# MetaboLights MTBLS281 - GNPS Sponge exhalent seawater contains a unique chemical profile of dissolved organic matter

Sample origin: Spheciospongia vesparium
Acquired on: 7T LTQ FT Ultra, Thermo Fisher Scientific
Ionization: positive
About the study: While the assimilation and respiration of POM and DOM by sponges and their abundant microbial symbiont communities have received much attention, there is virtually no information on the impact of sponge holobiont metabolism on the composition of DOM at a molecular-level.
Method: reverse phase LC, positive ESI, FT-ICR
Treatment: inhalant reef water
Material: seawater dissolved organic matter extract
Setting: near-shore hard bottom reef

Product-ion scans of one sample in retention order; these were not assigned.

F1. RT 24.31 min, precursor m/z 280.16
(148.9949, 16)
(149.9798, 18)
(179.8512, 1)
(204.8830, 33)
(205.8898, 100)
(220.0383, 3)
(234.1879, 3)
(236.0661, 2)
(244.0830, 1)
(252.0884, 3)
(262.1184, 11)
(263.0355, 4)

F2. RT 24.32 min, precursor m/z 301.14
(201.1239, 7)
(230.1232, 7)
(239.2534, 7)
(241.1895, 9)
(245.0606, 11)
(255.2663, 31)
(257.1395, 8)
(258.0611, 11)
(265.0926, 12)
(272.0719, 9)
(273.1823, 11)
(282.2702, 14)
(283.0382, 100)
(284.1393, 14)

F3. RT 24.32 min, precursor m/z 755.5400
(507.5310, 6)
(572.4543, 14)
(618.4738, 5)
(629.3273, 6)
(638.9064, 9)
(664.8865, 7)
(695.3030, 13)
(696.2905, 100)
(711.2689, 10)
(719.4028, 7)
(727.5723, 8)
(736.9877, 10)
(737.6396, 14)
(746.3885, 5)

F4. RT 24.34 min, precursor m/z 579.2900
(301.0982, 100)
(341.7281, 5)
(423.0123, 5)
(453.1274, 5)
(462.3878, 5)
(510.6235, 5)
(517.4156, 6)
(520.3715, 6)
(521.3179, 5)
(533.1335, 7)
(543.0356, 11)
(561.0148, 49)
(561.9120, 8)
(562.6431, 6)

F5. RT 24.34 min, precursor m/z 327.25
(198.9617, 3)
(203.1432, 3)
(213.1978, 3)
(229.0141, 4)
(245.0588, 3)
(267.0378, 3)
(271.1839, 5)
(281.2414, 4)
(285.2969, 3)
(299.1251, 6)
(300.1212, 5)
(309.1484, 72)
(310.0943, 9)
(327.2529, 100)

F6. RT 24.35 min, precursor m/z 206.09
(127.8866, 6)
(135.0306, 13)
(136.0750, 9)
(148.9792, 18)
(150.0295, 74)
(159.8865, 16)
(162.0161, 9)
(164.1750, 13)
(165.1217, 7)
(177.1117, 7)
(177.9826, 26)
(187.9219, 100)
(189.0107, 12)
(191.1198, 36)

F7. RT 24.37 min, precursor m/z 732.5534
(305.3564, 22)
(468.4506, 21)
(476.3370, 37)
(480.9863, 18)
(485.1376, 21)
(496.2017, 48)
(586.0731, 17)
(590.7495, 21)
(634.3879, 19)
(686.2789, 20)
(688.2443, 63)
(707.6776, 25)
(714.1813, 100)
(714.7490, 71)

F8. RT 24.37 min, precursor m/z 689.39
(380.2163, 23)
(508.2374, 14)
(572.0098, 18)
(587.2177, 24)
(607.0867, 32)
(625.2185, 14)
(631.2283, 30)
(645.2376, 37)
(646.3213, 17)
(651.0604, 28)
(653.6707, 14)
(670.5459, 37)
(671.3902, 100)
(672.0527, 38)

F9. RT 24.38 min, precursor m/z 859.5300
(419.3131, 24)
(478.3353, 42)
(551.3969, 25)
(575.4809, 23)
(667.7227, 44)
(719.0364, 26)
(770.1329, 73)
(773.5067, 91)
(792.2022, 27)
(796.7830, 25)
(809.6432, 24)
(823.3151, 100)
(841.1611, 58)
(845.2508, 38)

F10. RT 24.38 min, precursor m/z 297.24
(164.9617, 2)
(183.0610, 16)
(221.0519, 3)
(237.2077, 9)
(251.1336, 10)
(251.9524, 2)
(254.1600, 3)
(255.1362, 5)
(261.1381, 5)
(265.1320, 8)
(269.0702, 6)
(279.1118, 100)
(280.0699, 7)
(283.3209, 3)

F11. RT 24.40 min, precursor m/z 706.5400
(339.0318, 16)
(409.4958, 19)
(414.1741, 19)
(580.4457, 34)
(603.0946, 27)
(609.1539, 29)
(610.0055, 16)
(616.3458, 17)
(652.3107, 22)
(660.9946, 16)
(662.1249, 23)
(670.3090, 31)
(688.1252, 100)
(688.7787, 68)

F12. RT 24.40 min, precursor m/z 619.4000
(320.9741, 11)
(419.2489, 69)
(457.8959, 15)
(464.8904, 13)
(519.3735, 10)
(551.0719, 21)
(556.3069, 12)
(563.6223, 12)
(571.9727, 13)
(573.3264, 10)
(582.9745, 10)
(601.0841, 100)
(601.8149, 15)
(603.1531, 14)

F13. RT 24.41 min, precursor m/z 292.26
(166.8889, 3)
(219.0945, 100)
(222.1344, 3)
(233.2001, 3)
(246.2445, 5)
(247.0285, 3)
(248.2369, 4)
(249.1451, 4)
(250.2836, 4)
(256.0809, 5)
(264.1399, 3)
(274.0187, 29)
(274.8161, 6)
(275.3264, 5)

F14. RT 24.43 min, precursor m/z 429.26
(291.3006, 7)
(302.1490, 16)
(324.9713, 8)
(327.0145, 9)
(349.1343, 9)
(357.2880, 8)
(366.2302, 8)
(383.1185, 13)
(385.0090, 8)
(393.0982, 12)
(394.0246, 13)
(411.2022, 100)
(412.1115, 44)
(420.7516, 7)

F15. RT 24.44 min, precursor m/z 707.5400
(330.8322, 16)
(430.5118, 16)
(443.3917, 17)
(469.1009, 59)
(491.3645, 25)
(507.3075, 36)
(574.8427, 20)
(580.2676, 24)
(627.2874, 22)
(643.0213, 15)
(663.0911, 17)
(671.2830, 68)
(689.2466, 62)
(689.9085, 100)

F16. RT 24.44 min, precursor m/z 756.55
(285.2509, 17)
(314.3442, 15)
(430.0893, 17)
(462.8912, 46)
(476.4249, 18)
(570.4908, 18)
(606.3284, 22)
(682.0851, 17)
(697.4708, 100)
(710.3018, 13)
(712.2606, 25)
(737.9599, 60)
(738.6975, 44)
(739.2050, 68)

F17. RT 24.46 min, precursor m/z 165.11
(85.0189, 5)
(91.0200, 6)
(94.9189, 12)
(106.9962, 3)
(109.0187, 3)
(120.1327, 7)
(121.1171, 10)
(122.0306, 8)
(123.0685, 31)
(123.9896, 64)
(132.8998, 4)
(137.0196, 15)
(146.9686, 24)
(148.0088, 100)

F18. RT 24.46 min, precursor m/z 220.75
(135.9923, 8)
(162.0502, 9)
(174.1776, 17)
(175.0648, 23)
(176.1421, 11)
(177.0510, 23)
(178.1396, 29)
(179.2227, 22)
(192.0569, 25)
(193.0824, 22)
(202.0571, 80)
(203.0315, 100)
(204.2197, 34)
(205.1507, 9)

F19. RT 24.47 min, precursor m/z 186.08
(97.8820, 6)
(116.0743, 4)
(123.9044, 4)
(126.0193, 27)
(126.9213, 7)
(130.1069, 13)
(139.9636, 3)
(142.8246, 2)
(143.9617, 33)
(144.9526, 6)
(153.1557, 2)
(167.9853, 100)
(169.1324, 6)
(171.1949, 5)

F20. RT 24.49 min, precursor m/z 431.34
(259.2962, 3)
(351.0870, 5)
(360.3597, 6)
(362.9001, 6)
(371.3123, 7)
(372.1648, 10)
(385.1856, 10)
(386.7696, 5)
(395.3138, 7)
(403.2776, 4)
(412.7064, 5)
(413.2191, 100)
(414.2251, 13)
(415.3307, 4)

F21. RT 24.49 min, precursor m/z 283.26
(158.9892, 5)
(212.8800, 8)
(223.2146, 8)
(225.0519, 9)
(226.1688, 7)
(237.1656, 17)
(238.1449, 9)
(239.1843, 6)
(241.1667, 9)
(247.1769, 23)
(251.1534, 9)
(255.2926, 9)
(265.0962, 100)
(266.1135, 18)

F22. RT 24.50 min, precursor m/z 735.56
(315.0989, 19)
(493.3911, 33)
(513.3728, 22)
(545.3890, 31)
(607.3412, 24)
(618.9385, 24)
(672.3351, 50)
(678.5615, 19)
(689.0182, 34)
(691.2114, 56)
(699.1408, 23)
(716.6695, 35)
(717.2036, 100)
(724.3452, 33)

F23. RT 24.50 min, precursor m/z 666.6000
(347.0119, 27)
(448.3705, 27)
(552.1396, 16)
(591.2283, 22)
(604.3953, 19)
(608.3734, 32)
(621.2374, 17)
(623.3428, 36)
(630.3087, 38)
(634.5765, 27)
(638.1555, 16)
(648.1506, 100)
(649.0935, 57)
(657.0573, 16)

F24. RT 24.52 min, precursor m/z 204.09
(84.0066, 2)
(125.9287, 69)
(134.0657, 3)
(137.9774, 18)
(144.0267, 5)
(161.0256, 2)
(162.1386, 6)
(163.1080, 5)
(167.9685, 37)
(176.0285, 7)
(185.9483, 100)
(187.1779, 4)
(189.0091, 4)
(204.0925, 72)

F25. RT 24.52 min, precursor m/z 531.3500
(279.0933, 9)
(305.3364, 8)
(331.2412, 29)
(447.0346, 14)
(457.1853, 8)
(462.4736, 7)
(469.2989, 7)
(471.0520, 15)
(490.1208, 16)
(495.1132, 33)
(496.4144, 12)
(501.7313, 12)
(513.1699, 100)
(514.3661, 13)

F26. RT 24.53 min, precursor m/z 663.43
(299.3379, 15)
(390.1272, 20)
(417.1959, 18)
(463.1130, 100)
(464.2332, 31)
(600.9539, 22)
(601.6548, 19)
(602.5795, 20)
(619.6198, 25)
(627.1298, 18)
(631.1563, 26)
(644.8449, 63)
(645.3539, 28)
(646.3333, 66)

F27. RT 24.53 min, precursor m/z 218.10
(125.9374, 20)
(136.1021, 6)
(148.0970, 6)
(158.1083, 6)
(167.9417, 42)
(172.1415, 8)
(176.0037, 13)
(177.1136, 17)
(181.9710, 7)
(186.0259, 22)
(190.2102, 12)
(200.0900, 52)
(201.0237, 6)
(218.0978, 100)

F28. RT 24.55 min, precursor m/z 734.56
(345.1671, 46)
(413.9821, 35)
(421.1388, 54)
(537.2986, 51)
(605.3984, 36)
(609.9680, 59)
(637.0068, 33)
(653.4299, 35)
(687.9172, 56)
(699.3058, 34)
(703.5093, 42)
(716.2244, 100)
(717.0297, 91)
(725.4211, 32)

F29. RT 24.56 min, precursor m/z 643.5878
(469.1841, 34)
(478.0727, 35)
(497.0870, 67)
(554.0704, 36)
(554.9706, 23)
(556.2870, 31)
(568.3794, 43)
(569.6651, 23)
(575.4609, 20)
(587.2798, 28)
(604.7819, 40)
(606.7394, 42)
(625.1688, 100)
(626.1328, 88)

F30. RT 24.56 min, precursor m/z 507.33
(243.0719, 11)
(311.2627, 9)
(322.9527, 12)
(362.2172, 12)
(381.1634, 30)
(409.1421, 8)
(419.1469, 9)
(421.1988, 52)
(449.4261, 17)
(454.3295, 9)
(460.8212, 14)
(471.2101, 19)
(489.1030, 100)
(489.9531, 8)

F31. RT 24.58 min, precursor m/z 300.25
(89.9268, 100)
(216.2036, 7)
(241.0299, 10)
(254.1584, 8)
(255.0527, 10)
(257.1010, 8)
(258.1506, 6)
(264.1629, 8)
(271.8345, 14)
(282.0634, 58)
(283.1552, 29)
(285.1617, 6)
(286.2528, 7)
(290.8619, 7)

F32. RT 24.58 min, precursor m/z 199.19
(70.0475, 9)
(82.9120, 14)
(84.0769, 16)
(95.0592, 9)
(96.9162, 12)
(98.0459, 19)
(101.0211, 9)
(108.1167, 11)
(111.1361, 8)
(122.9803, 10)
(139.0369, 10)
(157.0132, 30)
(167.9772, 7)
(181.1852, 100)

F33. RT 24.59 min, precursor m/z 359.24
(154.9879, 8)
(252.9877, 11)
(261.2639, 11)
(288.1548, 9)
(289.2272, 11)
(299.2392, 10)
(301.1189, 9)
(313.0962, 11)
(315.2652, 8)
(316.2286, 10)
(323.0542, 10)
(326.9923, 11)
(341.1566, 100)
(342.1300, 9)

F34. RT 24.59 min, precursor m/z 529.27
(283.0330, 8)
(302.9292, 11)
(373.9989, 9)
(385.6671, 7)
(413.3174, 7)
(466.9008, 10)
(483.1024, 9)
(485.3187, 11)
(488.1824, 18)
(489.4733, 7)
(492.9154, 19)
(493.4844, 12)
(511.1529, 100)
(511.9684, 13)

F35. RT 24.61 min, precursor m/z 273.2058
(153.1888, 1)
(167.0677, 1)
(182.0830, 1)
(185.0119, 3)
(199.0369, 44)
(214.1273, 1)
(216.9703, 10)
(229.2085, 2)
(231.0205, 1)
(241.0398, 100)
(245.1803, 3)
(255.0774, 10)
(256.1500, 2)
(259.0540, 10)

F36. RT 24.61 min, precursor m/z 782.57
(276.9766, 65)
(415.9101, 29)
(430.8363, 29)
(480.1554, 30)
(532.8452, 28)
(618.4240, 36)
(695.1435, 37)
(702.0214, 89)
(706.5937, 66)
(714.9783, 29)
(724.5535, 59)
(754.1130, 88)
(763.9560, 100)
(764.5562, 29)

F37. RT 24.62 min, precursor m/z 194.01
(135.0764, 27)
(135.9083, 16)
(137.0027, 20)
(147.9831, 20)
(150.1364, 25)
(151.1617, 31)
(152.1622, 47)
(152.8484, 23)
(164.1881, 14)
(164.9973, 22)
(166.0801, 44)
(175.2197, 17)
(176.1160, 100)
(177.0173, 40)

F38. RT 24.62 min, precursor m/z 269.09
(173.1790, 2)
(187.0319, 2)
(193.9297, 40)
(194.9460, 100)
(209.1514, 2)
(213.1257, 5)
(225.1691, 3)
(226.1207, 2)
(227.1716, 5)
(233.2038, 4)
(241.0990, 5)
(250.2761, 7)
(251.0698, 18)
(252.0076, 6)

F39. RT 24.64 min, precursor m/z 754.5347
(359.0505, 2)
(425.3217, 2)
(446.2579, 2)
(476.1584, 4)
(486.0649, 2)
(498.4658, 3)
(557.4059, 3)
(571.4437, 17)
(695.3618, 100)
(709.8458, 3)
(736.0732, 3)
(737.6934, 4)
(745.0538, 2)
(746.1473, 3)

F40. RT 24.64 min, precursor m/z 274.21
(186.0451, 5)
(199.0923, 8)
(200.0603, 30)
(217.0075, 3)
(218.0621, 9)
(228.0411, 4)
(230.1071, 3)
(232.0679, 3)
(241.1464, 9)
(242.0021, 100)
(246.2058, 4)
(256.0362, 16)
(256.9421, 6)
(260.0070, 10)

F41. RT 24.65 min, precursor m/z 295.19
(221.1858, 5)
(225.2013, 4)
(226.9773, 5)
(235.2779, 5)
(249.2587, 12)
(250.1325, 8)
(251.0676, 9)
(251.9823, 4)
(253.0805, 5)
(254.1526, 7)
(258.9908, 19)
(266.8834, 7)
(277.0862, 100)
(278.0981, 20)

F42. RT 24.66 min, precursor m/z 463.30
(199.0674, 15)
(337.2448, 100)
(338.2926, 20)
(350.3220, 8)
(377.0854, 36)
(391.2207, 9)
(401.2292, 9)
(417.0296, 15)
(419.1352, 16)
(420.1291, 31)
(426.8041, 10)
(431.1249, 8)
(445.0891, 64)
(445.8867, 14)

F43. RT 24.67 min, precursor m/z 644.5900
(405.3990, 25)
(454.2425, 23)
(512.3821, 34)
(560.8018, 20)
(565.1493, 27)
(584.3203, 20)
(585.1699, 44)
(598.0829, 37)
(601.3405, 21)
(608.3389, 23)
(609.1403, 19)
(612.9012, 22)
(626.4785, 41)
(627.2606, 100)

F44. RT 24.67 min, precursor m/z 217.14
(143.0554, 4)
(145.0405, 4)
(148.8941, 4)
(156.9418, 9)
(159.0317, 5)
(161.0021, 7)
(171.1849, 6)
(173.1199, 6)
(173.9523, 5)
(175.0420, 14)
(189.2086, 12)
(199.0854, 100)
(200.0545, 8)
(202.0756, 7)

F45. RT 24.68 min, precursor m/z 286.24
(103.9400, 100)
(214.1603, 10)
(226.2259, 15)
(227.0272, 7)
(228.1419, 7)
(242.1339, 9)
(243.2175, 8)
(244.2043, 23)
(245.2337, 9)
(254.1005, 12)
(258.2176, 16)
(268.0425, 68)
(269.1643, 20)
(272.1579, 7)

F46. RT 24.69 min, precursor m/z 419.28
(265.0885, 7)
(275.2733, 6)
(293.1132, 86)
(294.1282, 8)
(332.1646, 5)
(333.1369, 8)
(350.8958, 5)
(359.3475, 8)
(373.2538, 12)
(383.2018, 11)
(391.1411, 9)
(401.1344, 100)
(402.1961, 22)
(405.0875, 8)

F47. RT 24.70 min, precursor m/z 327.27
(233.0269, 7)
(249.1906, 11)
(250.9590, 7)
(267.2503, 8)
(270.9643, 7)
(281.1903, 22)
(282.3367, 7)
(283.1428, 9)
(284.2055, 7)
(291.1528, 10)
(299.1912, 15)
(309.1143, 100)
(310.2509, 10)
(311.1030, 6)

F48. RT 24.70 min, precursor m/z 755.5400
(336.6523, 5)
(375.3964, 5)
(572.5233, 9)
(588.9049, 6)
(633.4174, 4)
(639.0534, 4)
(694.8678, 10)
(695.5289, 11)
(696.4844, 100)
(711.3878, 8)
(712.1232, 4)
(737.0944, 31)
(737.8600, 10)
(738.6503, 4)

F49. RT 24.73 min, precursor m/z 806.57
(396.2779, 17)
(442.4001, 15)
(491.2570, 13)
(517.4075, 20)
(531.5063, 17)
(582.2269, 22)
(643.3182, 13)
(652.1495, 64)
(688.2629, 19)
(722.9550, 13)
(760.0660, 23)
(760.8594, 48)
(762.4409, 19)
(788.3619, 100)

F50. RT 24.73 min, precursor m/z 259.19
(175.1844, 9)
(199.0587, 7)
(200.1650, 13)
(203.0354, 8)
(214.0521, 7)
(216.2559, 13)
(217.1396, 18)
(230.1122, 15)
(231.0352, 23)
(232.0345, 7)
(240.9930, 100)
(242.1489, 18)
(244.2231, 8)
(245.0286, 8)

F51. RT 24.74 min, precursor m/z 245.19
(175.0650, 100)
(185.1437, 18)
(187.0054, 11)
(189.1573, 10)
(199.0793, 13)
(201.0693, 15)
(203.1656, 28)
(203.8304, 11)
(215.1793, 17)
(217.0422, 21)
(217.9164, 14)
(227.1282, 100)
(228.1966, 11)
(230.0435, 17)

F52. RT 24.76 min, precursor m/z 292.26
(149.1041, 3)
(219.1596, 100)
(221.1377, 2)
(231.1815, 2)
(232.1860, 5)
(233.1600, 4)
(246.1756, 6)
(248.0861, 2)
(249.1374, 3)
(250.1040, 3)
(256.2290, 3)
(263.9549, 9)
(274.0543, 34)
(275.1087, 16)

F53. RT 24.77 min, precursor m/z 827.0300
(260.2327, 28)
(470.0055, 23)
(643.4877, 23)
(708.0704, 22)
(758.5195, 26)
(763.7259, 46)
(765.1216, 70)
(766.9882, 37)
(790.3986, 23)
(792.6339, 26)
(798.0689, 21)
(799.1426, 23)
(808.4952, 72)
(809.2487, 100)

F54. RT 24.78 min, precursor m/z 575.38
(242.8516, 10)
(257.0714, 14)
(327.2807, 12)
(375.1499, 28)
(378.3639, 13)
(447.4010, 38)
(501.4231, 11)
(513.3868, 15)
(517.4062, 12)
(531.9092, 51)
(539.0198, 50)
(557.2675, 100)
(558.2946, 26)
(560.1929, 14)

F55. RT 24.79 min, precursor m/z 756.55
(297.9977, 45)
(339.2246, 35)
(449.1634, 39)
(457.1292, 51)
(479.1259, 35)
(610.9224, 64)
(618.2104, 50)
(660.0952, 39)
(696.4705, 99)
(697.1938, 100)
(713.6292, 47)
(727.9478, 38)
(737.9463, 44)
(739.1188, 64)

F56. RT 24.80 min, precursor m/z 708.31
(441.3997, 52)
(453.4095, 47)
(492.0719, 82)
(507.0979, 56)
(508.4763, 38)
(575.6736, 48)
(613.0338, 31)
(627.3909, 42)
(646.5735, 32)
(648.8217, 43)
(672.4007, 100)
(680.3239, 32)
(689.7802, 31)
(690.5707, 87)

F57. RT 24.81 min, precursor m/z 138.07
(55.9065, 7)
(68.0457, 3)
(68.9494, 10)
(82.0989, 4)
(94.0408, 5)
(95.9192, 100)
(96.9997, 39)
(108.8483, 4)
(110.0145, 16)
(111.0006, 3)
(119.9560, 32)

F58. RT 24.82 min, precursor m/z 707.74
(209.9281, 30)
(361.9203, 50)
(507.4136, 84)
(592.5209, 37)
(615.4805, 42)
(627.4728, 52)
(645.2986, 52)
(649.6677, 31)
(663.9968, 100)
(671.9949, 41)
(679.0956, 41)
(689.0851, 70)
(690.3112, 48)
(690.8498, 35)

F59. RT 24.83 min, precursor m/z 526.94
(329.9862, 16)
(354.6880, 21)
(403.0521, 17)
(430.8653, 19)
(445.0444, 17)
(452.9949, 18)
(463.0500, 20)
(469.2644, 23)
(482.1674, 56)
(483.2568, 30)
(491.1250, 48)
(498.4962, 16)
(508.2738, 68)
(509.1561, 100)

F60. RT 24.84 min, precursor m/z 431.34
(260.9723, 5)
(311.2258, 6)
(314.9164, 6)
(338.9979, 7)
(343.0421, 5)
(367.2803, 5)
(369.3213, 7)
(371.1111, 11)
(387.2209, 15)
(389.1146, 8)
(399.0420, 5)
(404.3195, 6)
(413.1931, 100)
(413.7988, 13)
